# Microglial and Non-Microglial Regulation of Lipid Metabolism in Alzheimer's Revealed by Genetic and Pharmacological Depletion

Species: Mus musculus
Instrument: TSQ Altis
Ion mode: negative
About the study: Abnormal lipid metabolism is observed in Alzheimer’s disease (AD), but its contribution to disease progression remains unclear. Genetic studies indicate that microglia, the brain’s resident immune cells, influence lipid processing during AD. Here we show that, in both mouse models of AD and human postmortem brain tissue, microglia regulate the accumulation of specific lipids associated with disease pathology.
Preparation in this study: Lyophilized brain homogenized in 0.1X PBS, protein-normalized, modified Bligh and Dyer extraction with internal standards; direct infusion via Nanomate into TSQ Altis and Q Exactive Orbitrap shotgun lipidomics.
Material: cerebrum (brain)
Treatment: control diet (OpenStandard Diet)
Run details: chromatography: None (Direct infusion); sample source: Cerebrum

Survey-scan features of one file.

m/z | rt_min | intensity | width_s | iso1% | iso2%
695.5 | 0.02 | 1.8e5 | 2 | - | -
696.5 | 0.02 | 1.3e5 | 2 | - | -
703.8 | 0.02 | 8.5e4 | 8 | - | -
941.5 | 0.02 | 7.1e4 | 2 | - | -
563.4 | 0.03 | 7.7e4 | 3 | - | -
723.8 | 0.03 | 6.8e4 | 2 | - | -
957.9 | 0.03 | 4.9e4 | 6 | - | -
716.0 | 0.04 | 7.6e4 | 4 | - | -
842.9 | 0.04 | 7.3e4 | 4 | - | -
953.9 | 0.04 | 6.8e4 | 6 | - | -
991.3 | 0.04 | 4.5e4 | 11 | - | -
626.1 | 0.05 | 7.1e4 | 3 | - | -
977.8 | 0.05 | 5.0e4 | 9 | - | -
741.3 | 0.06 | 1.0e5 | 3 | - | -
697.9 | 0.06 | 7.9e4 | 5 | - | -
989.5 | 0.06 | 5.2e4 | 3 | - | -
960.5 | 0.06 | 4.6e4 | 4 | - | -
518.5 | 0.07 | 1.2e5 | 5 | - | -
675.4 | 0.07 | 6.8e4 | 3 | - | -
664.0 | 0.07 | 5.9e4 | 5 | - | -
804.5 | 0.08 | 2.7e5 | 2 | - | -
802.5 | 0.08 | 2.7e5 | 3 | - | -
803.6 | 0.08 | 2.2e5 | 3 | - | -
800.4 | 0.08 | 1.7e5 | 4 | - | -
799.5 | 0.08 | 1.7e5 | 6 | - | -
765.8 | 0.08 | 1.1e5 | 3 | - | -
647.5 | 0.08 | 7.7e4 | 5 | - | -
621.0 | 0.08 | 5.8e4 | 4 | - | -
875.8 | 0.08 | 4.0e4 | 8 | - | -
624.3 | 0.08 | 8.8e4 | 4 | - | -
691.4 | 0.08 | 8.7e4 | 13 | - | -
942.8 | 0.08 | 8.3e4 | 6 | - | -
558.1 | 0.08 | 8.0e4 | 5 | - | -
503.4 | 0.08 | 7.6e4 | 4 | - | -
830.4 | 0.08 | 7.4e4 | 6 | - | -
922.7 | 0.08 | 6.1e4 | 3 | - | -
917.1 | 0.08 | 5.9e4 | 3 | - | -
693.3 | 0.09 | 3.0e5 | 5 | - | -
703.2 | 0.09 | 1.5e5 | 3 | - | -
704.7 | 0.09 | 1.5e5 | 11 | - | -
680.3 | 0.09 | 1.4e5 | 3 | - | -
692.2 | 0.09 | 1.3e5 | 2 | - | -
868.5 | 0.09 | 8.4e4 | 6 | - | -
612.7 | 0.09 | 8.0e4 | 4 | - | -
755.1 | 0.09 | 6.6e4 | 5 | - | -
533.4 | 0.09 | 6.1e4 | 5 | - | -
643.1 | 0.09 | 5.8e4 | 9 | - | -
980.0 | 0.09 | 5.7e4 | 6 | - | -
931.5 | 0.09 | 4.4e4 | 6 | - | -
744.1 | 0.10 | 1.4e5 | 4 | - | -
754.4 | 0.10 | 1.1e5 | 6 | - | -
629.8 | 0.10 | 8.8e4 | 3 | - | -
583.1 | 0.10 | 8.0e4 | 5 | - | -
895.4 | 0.10 | 6.3e4 | 5 | - | -
958.5 | 0.10 | 6.0e4 | 3 | - | -
587.8 | 0.10 | 5.6e4 | 6 | - | -
943.4 | 0.10 | 5.0e4 | 11 | - | -
531.7 | 0.11 | 1.0e5 | 9 | - | -
515.7 | 0.11 | 1.0e5 | 17 | - | -
932.0 | 0.11 | 1.0e5 | 2 | - | -
609.7 | 0.11 | 9.5e4 | 3 | - | -
590.4 | 0.11 | 9.1e4 | 7 | - | -
593.6 | 0.11 | 9.1e4 | 5 | - | -
989.2 | 0.11 | 7.1e4 | 4 | - | -
870.8 | 0.11 | 6.6e4 | 4 | - | -
976.5 | 0.11 | 6.1e4 | 8 | - | -
917.8 | 0.11 | 5.2e4 | 4 | - | -
635.3 | 0.11 | 5.0e4 | 3 | - | -
669.4 | 0.11 | 4.7e4 | 11 | - | -
881.1 | 0.11 | 3.3e4 | 4 | - | -
941.9 | 0.12 | 9.3e4 | 16 | - | -
735.3 | 0.12 | 8.2e4 | 2 | - | -
732.7 | 0.12 | 7.7e4 | 4 | - | -
736.1 | 0.12 | 6.9e4 | 5 | - | -
937.5 | 0.12 | 4.7e4 | 2 | - | -
527.9 | 0.12 | 4.4e4 | 3 | - | -
591.5 | 0.13 | 9.9e4 | 10 | - | -
733.2 | 0.13 | 8.3e4 | 11 | - | -
569.3 | 0.13 | 6.8e4 | 5 | - | -
559.8 | 0.13 | 1.7e5 | 6 | - | -
676.3 | 0.13 | 8.6e4 | 10 | - | -
713.4 | 0.13 | 8.3e4 | 3 | - | -
701.8 | 0.13 | 8.0e4 | 7 | - | -
740.1 | 0.13 | 7.8e4 | 4 | - | -
733.9 | 0.13 | 7.1e4 | 3 | - | -
957.6 | 0.13 | 5.9e4 | 7 | - | -
655.0 | 0.13 | 5.6e4 | 4 | - | -
728.9 | 0.14 | 1.6e5 | 2 | - | -
826.5 | 0.14 | 1.4e5 | 3 | - | -
553.7 | 0.14 | 1.1e5 | 5 | - | -
815.7 | 0.14 | 1.1e5 | 7 | - | -
838.9 | 0.14 | 9.3e4 | 6 | - | -
922.5 | 0.14 | 9.2e4 | 16 | 64 | -
681.5 | 0.14 | 7.4e4 | 8 | - | -
670.4 | 0.14 | 7.3e4 | 6 | - | -
732.3 | 0.14 | 7.1e4 | 4 | - | -
919.1 | 0.14 | 7.1e4 | 12 | 86 | -
812.0 | 0.14 | 7.1e4 | 11 | - | -
910.2 | 0.14 | 6.4e4 | 6 | - | -
958.8 | 0.14 | 6.4e4 | 9 | - | -
